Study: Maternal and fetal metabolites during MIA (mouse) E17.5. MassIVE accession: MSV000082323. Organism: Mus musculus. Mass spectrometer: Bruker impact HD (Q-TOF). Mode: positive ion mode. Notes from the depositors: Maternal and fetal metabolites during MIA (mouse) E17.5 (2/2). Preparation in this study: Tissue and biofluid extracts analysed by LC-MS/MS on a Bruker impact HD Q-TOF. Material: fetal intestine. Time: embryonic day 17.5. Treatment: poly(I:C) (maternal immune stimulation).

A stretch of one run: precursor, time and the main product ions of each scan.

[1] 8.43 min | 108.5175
strong (>30%): 87.0040 102.9073 79.0170 102.0408

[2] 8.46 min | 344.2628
strong (>30%): 344.2611 264.2693 184.0740
medium (5-30%): 265.2693 119.0857 239.2344 240.2809 203.1462 177.1660 318.8570 266.9935 298.2507 81.0688 310.9226 185.0753 321.0862 124.9990 147.0250 151.9424 86.0774 227.9288 238.9325 298.9031 333.0844
weak (<5%): 87.0260 270.9476 319.3340 325.2007 325.2313 308.3019 316.0622 320.8782 327.2322 337.0084 255.2071 342.2684

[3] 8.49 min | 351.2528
strong (>30%): 351.2510 184.0746 264.2702
medium (5-30%): 343.2822 265.2736 264.2383 256.2661 343.7938 82.0663 349.2614 322.2703 185.0786 239.2438 332.7029 124.9987 315.2688 279.9303 331.2968 89.0602 81.0753 109.1077 189.1365
weak (<5%): 234.9353 322.6869 349.1972 315.2448 125.1324 231.9418 198.1878 313.2458 85.0842 185.2019 296.0552

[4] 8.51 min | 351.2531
strong (>30%): 184.0735 264.2696 351.2515 343.2880
medium (5-30%): 343.7866 185.0786 302.1337 333.2503 349.7489 342.7756 294.0262
weak (<5%): 213.0703 220.9631 331.2884 224.1730 215.1065 217.0738 331.1824 150.0235 273.2585

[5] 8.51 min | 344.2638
strong (>30%): 344.2632 264.2701 184.0730
medium (5-30%): 298.2623 240.2719 321.6793 319.9399 342.2517 265.2670 202.0427 243.9848 300.2623 301.2555 333.6660 97.1023 281.1430 333.0927
weak (<5%): 239.2391 95.0867 105.0302 141.1675 185.0809 232.9285 237.2076 296.2451 228.9777 297.1406 323.8897 327.2356 250.2553 342.1955 337.2021 255.2078 256.8217 304.6672 329.2344

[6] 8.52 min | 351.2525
strong (>30%): 351.2529 264.2690 184.0754 343.2886
medium (5-30%): 343.7903 265.2717 95.0882 331.3065 256.2648 206.0039 117.0741 224.1832 315.7610 86.0951 104.1124
weak (<5%): 343.2228 232.1306 333.0742 97.1084 151.0983 257.2696 219.1128 261.2159 142.9073 279.9240 315.2285 308.7506

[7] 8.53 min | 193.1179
strong (>30%): 115.0389 136.0475 170.9502 135.0441 134.9741 160.9585 176.0844 169.9473 164.9848

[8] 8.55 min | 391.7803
strong (>30%): 371.2653
medium (5-30%): 380.2635 380.7676 264.2705 371.7719 184.0761 362.2573 154.1273 175.1375 322.2941 362.7390 261.1569 180.9593 363.7759 149.0232 324.9180 367.0259 389.2774 93.0715 216.9794 361.7565 118.9205 308.9751 383.7897 325.8979 212.1169 372.2058 198.9612 200.9612 125.0033 181.9889 185.0777 251.9987 186.0140 389.2584 154.9410

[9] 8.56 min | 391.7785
strong (>30%): 371.2654 380.2739 371.7702
medium (5-30%): 362.2613 264.2704 361.2122 375.0453 254.8316 118.9190 88.0420 371.1136 372.7632 216.9797 180.9555 339.2108 370.6636 330.2270 128.9551 371.9239 149.0224 362.7805 209.0958 152.8039 234.0090 355.2125 184.0841 211.1356 253.1319 258.9176 308.9535 93.0673 240.0394 258.8932 343.2141 162.9494 368.2448

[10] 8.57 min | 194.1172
strong (>30%): 194.1200 135.0463
medium (5-30%): 185.0173 100.9928 150.9936 175.0712 123.1208 128.9873 133.9300 187.9708 120.9140 170.9332 93.9530

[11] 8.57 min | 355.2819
strong (>30%): 355.2856 184.0753 264.2735 266.2790 185.0798 265.2756 331.3051
medium (5-30%): 269.9189 213.0347 337.8865 257.2151 344.1013 95.0864 297.9647 227.0592 214.8615 236.0126 186.0789 201.0059 217.0095 240.9859 163.1030 175.0127 310.8468 343.7851 344.2899 94.0482 310.0817 346.0663 262.2373 293.8630 305.2445 195.9914 236.2442 333.2956 337.2653

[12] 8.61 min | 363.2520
strong (>30%): 363.2511
medium (5-30%): 266.2561 282.9287 279.0321 317.0182 351.1210 208.9104 170.9908 354.7028 329.1592 125.0974 205.0089 361.0603 341.0219 151.9794 170.8889 250.0931 205.9078 331.0930 322.2714 361.1765 335.2191 339.1909 345.9024 234.8565
weak (<5%): 344.1069

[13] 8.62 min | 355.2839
strong (>30%): 355.2816
medium (5-30%): 184.0717 263.2370 265.2781 95.0847 353.1556 316.6730 264.2708 245.2142 331.3053 344.9748 171.1775 111.0761 239.1618 343.7896 336.6630 331.2268 239.2395 265.3081 81.0719 124.9977 292.2508 147.0877 240.1057 248.9312 338.3857 131.0847 251.9549 332.3149 333.7973 171.0295 215.1415 292.8283 294.8989 303.2686 330.8487

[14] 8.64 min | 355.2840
strong (>30%): 355.2826 184.0682
medium (5-30%): 264.2322 265.2910 250.9732 331.3060 245.2363 264.2686 97.0993 187.0847 332.2935 119.0720 140.0632 182.9372 189.0893 179.1757 271.1248 101.0683 123.1157 209.2292 147.1139 308.7479 216.8731 294.2080 142.9774 186.0886 339.0923 351.2861 263.2336 195.0727 266.9701 278.8961 351.8136 230.1407 313.2929 98.1039

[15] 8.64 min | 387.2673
strong (>30%): 387.2620 368.2595 226.2520 267.2113 284.2505
medium (5-30%): 264.2732 370.2862 371.2710 322.2575 372.2601 115.9656 217.1147 284.2953 239.2165 324.2849 329.2003 382.2861 385.2507 234.9216 309.6918 365.3024 112.0389 369.1964 88.0216 154.9351 331.2073 184.0761 241.1939 341.2047 282.2845 86.0946 315.2947 339.9925 99.0044 304.9350 336.8919

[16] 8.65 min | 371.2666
strong (>30%): 371.2672
medium (5-30%): 264.2735 198.9698 323.0617 258.0377 369.3580 253.1574 186.2383 118.9167 216.9757 305.0777 324.2794 352.3231 363.9472 116.0684 212.1615 362.2171 266.2502 362.2603 176.9446 310.2699 217.9933 310.9316 262.9028 275.1940 161.9744 311.2052 224.9246 265.0958 300.9878 369.1644 95.0845 279.2888 318.6958 369.2998

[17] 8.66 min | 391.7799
strong (>30%): 371.2666 380.2763 389.2708 371.7706
medium (5-30%): 184.0754 180.9594 372.2735 362.2679 198.9703 258.0428 385.2911 162.9559 336.2302 371.2311 360.7835 390.2439 257.0949 356.2635 218.9823 362.0836 85.0669 232.0835 240.0262 313.0959 203.0167 283.8357 338.9896 362.7575 118.9117 317.1744 371.1139 374.9462 376.4568 155.0133 183.0192 228.9650

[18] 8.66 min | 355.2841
strong (>30%): 355.2804 184.0753
medium (5-30%): 322.9462 163.1545 331.2988 313.0805 313.7199 298.1658 343.7912 349.3117 137.0965 79.0530 149.1001 117.0738 161.1013 124.9982 192.8870 311.2726 324.9016 345.1169 197.0458 202.8616 353.2945 188.0329 215.1855 143.0702 289.0135 111.1134 265.2771 323.3406 264.2729 299.1405 316.8991 167.1140 251.0639 270.9828

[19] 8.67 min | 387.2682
strong (>30%): 387.2684 370.2803
medium (5-30%): 284.2529 368.2482 122.0312 337.2184 385.2485 296.0833 385.2912 143.0178 306.9389 369.2628 344.9162 373.2787 172.9462 198.9784 256.0562 335.0899 384.7934 219.0094 323.2051
weak (<5%): 239.0561 371.2733 101.0439 221.1272 347.7586 101.0621 130.0454 262.2272 330.2128 250.2528 368.2833 95.0882 323.1109 331.1114 81.0698

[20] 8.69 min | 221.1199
strong (>30%): 221.1210
medium (5-30%): 149.0062 109.1045 219.1435 142.0641 131.0808 135.0859 117.0718 145.1041 187.9925 158.1007 185.0351 91.0566 141.0709 193.1022 130.9993 183.1156 153.0713 112.9930 105.0689
weak (<5%): 133.0654

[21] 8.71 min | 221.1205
strong (>30%): 221.1177
medium (5-30%): 131.0023 149.0157 184.1044 190.0936 175.0961 145.1050 106.0750 79.0529 195.1053 211.1178 219.1766 91.0564 210.9259 95.0809 116.9827
weak (<5%): 121.1013 167.0274 98.9778 131.0848 172.9883 140.8983 137.9244 80.9189 155.9795

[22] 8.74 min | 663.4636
strong (>30%): 663.4652
medium (5-30%): 184.0715
weak (<5%): 462.7560 509.1429 367.1920 631.7670 410.3460 631.9987 634.3000 572.9816 560.7547 163.0773 496.2514 543.2160 594.8601 603.3232 400.6843 642.8028 514.8595 258.2775 264.9753 281.9789 548.8866 652.9106 401.1262 463.7772 591.3690 650.3610 237.1153 264.2677 607.5273 256.0103 324.2085 482.2782 597.0367 637.1548

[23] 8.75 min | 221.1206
strong (>30%): 221.1178
medium (5-30%): 131.0054 91.0564 212.1176 95.0870 79.0534 169.1042 173.1359 90.9770 79.0412 167.0180 81.0709 184.1002 78.0474 118.9995 140.8994 171.0136 188.0382 107.0847 137.9194 201.0434 156.9987 133.1092 132.9734

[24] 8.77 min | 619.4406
strong (>30%): 619.4427
medium (5-30%): 453.2184 391.9807 426.3869
weak (<5%): 429.2437 355.7652 245.9387 296.1433 558.0141 259.8789 489.2492 287.2451 246.9928 521.3751 458.7988 613.6510 541.0225 384.7222 386.7705 411.9634 493.9664 274.9350 308.9735 421.9672 498.1006 613.3631 184.0714 255.9516 578.0681 160.0767 307.9649 479.8282 612.8422 201.1573 290.9258 338.1821

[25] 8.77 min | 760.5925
strong (>30%): 184.0731
medium (5-30%): 760.5909 758.5780 757.5564
weak (<5%): 756.5648

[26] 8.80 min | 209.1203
strong (>30%): 209.1199 149.0141
medium (5-30%): 181.1038 131.0027 95.0867 153.0791 167.0246 119.0821 83.0888 91.0529 157.1089 117.0676
weak (<5%): 93.0663 125.9881 133.1035 135.0100 97.0669 162.0054 200.1089 185.1322 84.0521 200.1539 100.9904 185.0368 121.0962 79.0562 84.9592 129.0571 186.9672 176.1144 187.0334 143.9884 115.0504 111.0782

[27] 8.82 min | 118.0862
strong (>30%): 118.0861
medium (5-30%): 116.9751 117.9579
weak (<5%): 118.3027 118.1617

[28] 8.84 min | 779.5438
strong (>30%): 184.0736 401.2666
medium (5-30%): 402.2676 777.4965 484.9024 403.2850 776.5665 315.9339 591.5284 777.5832 152.0910 356.0268 595.4622 770.9194 384.2759 777.3474 109.0993 144.0648 230.0801 758.1965 504.3414 635.5475 125.9121 398.7512 613.3665
weak (<5%): 274.0956 306.9339 453.2445 560.9067 264.2704 397.6870 489.8455 233.9844 394.7597 718.8542 350.2308

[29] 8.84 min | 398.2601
strong (>30%): 398.2650
medium (5-30%): 337.2118 389.2729 269.2261 112.9950 380.2537 374.2033 287.2430 357.2348 173.0992 119.0844 389.7574 175.1490 254.1063 154.9393 302.1608 269.1046 357.1949 125.0265 342.7191 344.2003 375.8228 396.1245 340.7985 341.1876 97.0648 123.1186 184.0383 251.8783 281.0428 192.9794 337.4061 133.0621 311.1881 155.9800 277.7688

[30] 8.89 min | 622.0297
strong (>30%): 622.0294
medium (5-30%): 393.9719 540.0178 619.4269 274.9304 620.4498 322.2675 620.3973 337.2074 539.5256
weak (<5%): 243.9515 613.0609 558.0168 583.9309 200.9608 436.1452 468.7903 519.3568 254.9019 584.2397 265.2522 528.4376 557.2736 216.9794 288.9373 336.1712 340.2382 184.0698 184.9667 341.1735 351.9656 494.0077 575.3795 227.9052 223.9329 331.9489

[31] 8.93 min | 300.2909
strong (>30%): 257.2229 298.3353 273.2947 282.2778 133.1061 112.1179 272.2925 253.9054 257.2471 134.8452 237.9846 260.9045 271.1151 215.1730 83.0851 123.9339 124.1180 225.2587 258.2833 85.1013 255.2924 235.8746 273.2548 225.0473 276.2321 298.3062

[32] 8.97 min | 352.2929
strong (>30%): 184.0743 264.2703
medium (5-30%): 343.2896 265.2736 343.7901 331.3012 264.2256 344.2903 125.0033
weak (<5%): 109.1003 85.1016

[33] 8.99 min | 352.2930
strong (>30%): 184.0732 264.2707
medium (5-30%): 343.2875 125.0007 331.3100 185.0804 303.1821 85.1039 322.2629 265.2720 343.7791
weak (<5%): 335.2799 86.0981 99.0578

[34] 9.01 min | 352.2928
strong (>30%): 184.0732 264.2706
medium (5-30%): 343.2824 343.7888 265.2711 125.0011 256.2621 264.2243 185.0758 303.1793
weak (<5%): 86.0966 109.1052 344.2968 344.7793

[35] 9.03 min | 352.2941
strong (>30%): 184.0736 264.2714
medium (5-30%): 343.2870 343.7850 265.2774
weak (<5%): 331.3031 330.6609 113.1239 156.9630

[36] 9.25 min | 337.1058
strong (>30%): 337.1049 311.1841
medium (5-30%): 335.2545 335.1921 125.1279 203.0213 173.1427 229.0939 312.1962 85.1021 278.2212 286.9124 175.8976 240.8439 330.2050 155.0101 226.9117 123.0297 254.9463 289.8813 317.2021 331.2239 321.3248 333.0826 138.1213

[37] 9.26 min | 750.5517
strong (>30%): 184.0728 750.5440
medium (5-30%): 361.2724 747.5974 362.2694 185.0782 390.2778 747.4838 609.5259 748.6014 577.5196 748.5840 364.2579 578.5068 748.5005 746.5686 387.3098 264.2635 735.9760
weak (<5%): 363.2870 447.3154 245.9798 248.2788 109.1041 313.2807 484.2726 610.5244 274.1016 577.9479 608.8372 616.4970

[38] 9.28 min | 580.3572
strong (>30%): 184.0741 578.4192 395.3550 580.3650
medium (5-30%): 104.1086 475.3346 185.0706 337.2013 372.2910 422.7550 552.8506 413.7767 506.2660 347.2281 97.1005 231.0068 305.2834 562.3559 540.5519 106.0450 561.2079 381.2748 433.0315 396.3550 397.0386 397.3686 577.0207 194.0096 282.9836 413.2419 421.7885 136.9992 441.5129 487.1727 539.6897 124.9966

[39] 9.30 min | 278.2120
strong (>30%): 278.2125 166.0890 151.0625
medium (5-30%): 152.0655 150.0569 147.1159 215.9255 167.0831 271.1752 225.1810 246.1183 233.9260 134.0547 174.8976 210.9339 255.9557

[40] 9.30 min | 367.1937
strong (>30%): 367.1957
medium (5-30%): 339.0108 169.0609 365.1425
weak (<5%): 159.8007 136.9344 145.1023 109.0640 281.0938 142.0435 317.1359 266.2737 175.0748 207.1392 263.0937 287.2063 310.9920 321.1229 215.0598 331.2126 332.3314 117.0710 181.0551 329.1375 359.2751 143.0787 264.2746 239.0979 145.0306 162.9882 206.0917 265.2690 97.1048
